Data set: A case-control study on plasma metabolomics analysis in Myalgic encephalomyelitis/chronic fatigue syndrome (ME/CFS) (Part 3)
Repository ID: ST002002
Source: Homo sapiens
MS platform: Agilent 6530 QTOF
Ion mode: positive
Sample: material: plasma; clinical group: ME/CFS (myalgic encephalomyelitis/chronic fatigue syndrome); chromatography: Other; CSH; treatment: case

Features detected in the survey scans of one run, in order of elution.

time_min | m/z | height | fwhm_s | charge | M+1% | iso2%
1.85 | 152.049 | 3.1e3 | 10 | - | - | -
1.85 | 924.023 | 2.9e3 | 6 | - | - | -
1.85 | 383.324 | 2.5e3 | 5 | - | - | -
1.85 | 299.260 | 2.4e3 | 2 | - | - | -
1.85 | 548.932 | 2.3e3 | 3 | - | - | -
1.86 | 402.357 | 5.2e3 | 4 | - | - | -
1.86 | 151.093 | 3.3e3 | 4 | - | - | -
1.86 | 693.180 | 3.1e3 | 3 | - | - | -
1.86 | 167.096 | 2.5e3 | 5 | - | - | -
1.87 | 138.122 | 4.0e3 | 7 | - | - | -
1.87 | 206.092 | 2.4e3 | 3 | - | - | -
1.88 | 125.091 | 6.3e3 | 4 | - | - | -
1.88 | 415.215 | 2.6e3 | 4 | - | - | -
1.88 | 197.171 | 2.4e3 | 6 | - | - | -
1.88 | 258.099 | 5.9e3 | 8 | - | - | -
1.88 | 304.301 | 4.8e3 | 4 | - | - | -
1.90 | 239.148 | 3.5e3 | 13 | - | - | -
1.90 | 272.257 | 3.1e3 | 8 | - | - | -
1.90 | 146.979 | 3.0e3 | 6 | - | - | -
1.91 | 242.121 | 4.9e3 | 98 | - | - | -
1.92 | 228.207 | 5.0e3 | 8 | - | - | -
1.92 | 214.092 | 3.1e3 | 9 | - | - | -
1.92 | 270.025 | 2.5e3 | 4 | - | - | -
1.92 | 545.931 | 2.5e3 | 5 | - | - | -
1.92 | 548.925 | 2.3e3 | 24 | - | - | -
1.92 | 133.140 | 2.3e3 | 6 | - | - | -
1.93 | 350.295 | 7.6e3 | 4 | - | - | -
1.93 | 250.987 | 6.0e3 | 25 | - | - | -
1.93 | 299.255 | 4.1e3 | 3 | - | - | -
1.93 | 253.237 | 5.1e3 | 18 | - | - | -
1.93 | 508.365 | 4.5e3 | 2 | 2 | 34 | -
1.93 | 468.387 | 2.7e3 | 3 | - | - | -
1.95 | 380.278 | 3.5e3 | 11 | - | - | -
1.95 | 453.227 | 3.4e3 | 6 | - | - | -
1.95 | 146.982 | 2.7e3 | 4 | - | - | -
1.95 | 306.299 | 2.4e3 | 5 | - | - | -
1.95 | 167.014 | 2.4e3 | 7 | - | - | -
1.95 | 150.104 | 2.4e3 | 9 | - | - | -
1.96 | 275.271 | 5.3e3 | 2 | - | - | -
1.96 | 157.111 | 2.6e3 | 4 | - | - | -
1.96 | 292.283 | 2.5e3 | 4 | - | - | -
1.98 | 566.943 | 3.0e3 | 20 | - | - | -
1.98 | 351.301 | 2.9e3 | 5 | - | - | -
1.98 | 331.282 | 5.4e3 | 21 | - | - | -
1.98 | 120.092 | 2.3e3 | 4 | - | - | -
1.99 | 139.121 | 5.8e3 | 10 | - | - | -
1.99 | 275.276 | 5.3e3 | 50 | - | - | -
1.99 | 228.204 | 3.8e3 | 3 | - | - | -
1.99 | 272.263 | 3.1e3 | 6 | - | - | -
2.00 | 367.267 | 3.6e3 | 6 | - | - | -
2.00 | 179.122 | 2.7e3 | 4 | - | - | -
2.00 | 168.113 | 2.5e3 | 2 | - | - | -
2.01 | 214.191 | 3.0e3 | 26 | - | - | -
2.01 | 524.882 | 2.6e3 | 3 | - | - | -
2.02 | 548.921 | 2.6e3 | 5 | - | - | -
2.02 | 379.243 | 2.3e3 | 4 | - | - | -
2.02 | 197.166 | 2.3e3 | 3 | - | - | -
2.03 | 133.141 | 3.3e3 | 9 | - | - | -
2.03 | 222.115 | 3.0e3 | 2 | - | - | -
2.03 | 267.254 | 2.7e3 | 8 | - | - | -
2.03 | 270.021 | 2.5e3 | 14 | - | - | -
2.03 | 276.201 | 3.0e3 | 5 | - | - | -
2.05 | 139.120 | 3.5e3 | 3 | - | - | -
2.06 | 173.080 | 2.6e3 | 5 | - | - | -
2.07 | 276.196 | 2.8e3 | 5 | - | - | -
2.07 | 352.310 | 2.3e3 | 6 | - | - | -
2.07 | 255.234 | 4.4e3 | 13 | - | - | -
2.07 | 214.193 | 2.4e3 | 3 | - | - | -
2.08 | 125.091 | 7.3e3 | 7 | - | - | -
2.08 | 228.209 | 3.4e3 | 4 | - | - | -
2.08 | 136.075 | 3.2e3 | 3 | - | - | -
2.08 | 289.272 | 2.9e3 | 5 | - | - | -
2.08 | 290.268 | 2.4e3 | 6 | - | - | -
2.09 | 239.151 | 2.7e3 | 8 | - | - | -
2.11 | 367.271 | 2.4e3 | 3 | - | - | -
2.12 | 246.240 | 2.5e3 | 11 | - | - | -
2.13 | 138.124 | 4.5e3 | 16 | - | - | -
2.13 | 533.906 | 2.5e3 | 15 | - | - | -
2.14 | 253.239 | 6.0e3 | 20 | - | - | -
2.14 | 272.260 | 3.4e3 | 5 | - | - | -
2.15 | 426.201 | 2.9e3 | 33 | - | - | -
2.16 | 380.275 | 5.4e3 | 10 | - | - | -
2.16 | 480.341 | 2.6e3 | 3 | - | - | -
2.16 | 383.327 | 2.6e3 | 10 | - | - | -
2.16 | 162.118 | 2.6e3 | 3 | - | - | -
2.16 | 228.208 | 2.5e3 | 5 | - | - | -
2.16 | 502.821 | 2.2e3 | 17 | - | - | -
2.17 | 125.093 | 6.8e3 | 3 | - | - | -
2.17 | 331.283 | 5.4e3 | 2 | - | - | -
2.17 | 450.309 | 2.8e3 | 5 | - | - | -
2.17 | 428.373 | 2.2e3 | 5 | - | - | -
2.17 | 165.112 | 4.7e3 | 34 | - | - | -
2.17 | 449.318 | 3.5e3 | 4 | - | - | -
2.17 | 406.247 | 3.3e3 | 5 | - | - | -
2.17 | 267.255 | 2.6e3 | 5 | - | - | -
2.17 | 301.290 | 2.2e3 | 12 | - | - | -
2.18 | 379.237 | 6.7e3 | 3 | - | - | -
2.18 | 258.100 | 6.3e3 | 8 | - | - | -
2.18 | 566.946 | 3.6e3 | 12 | - | - | -
2.18 | 449.312 | 3.4e3 | 5 | - | - | -
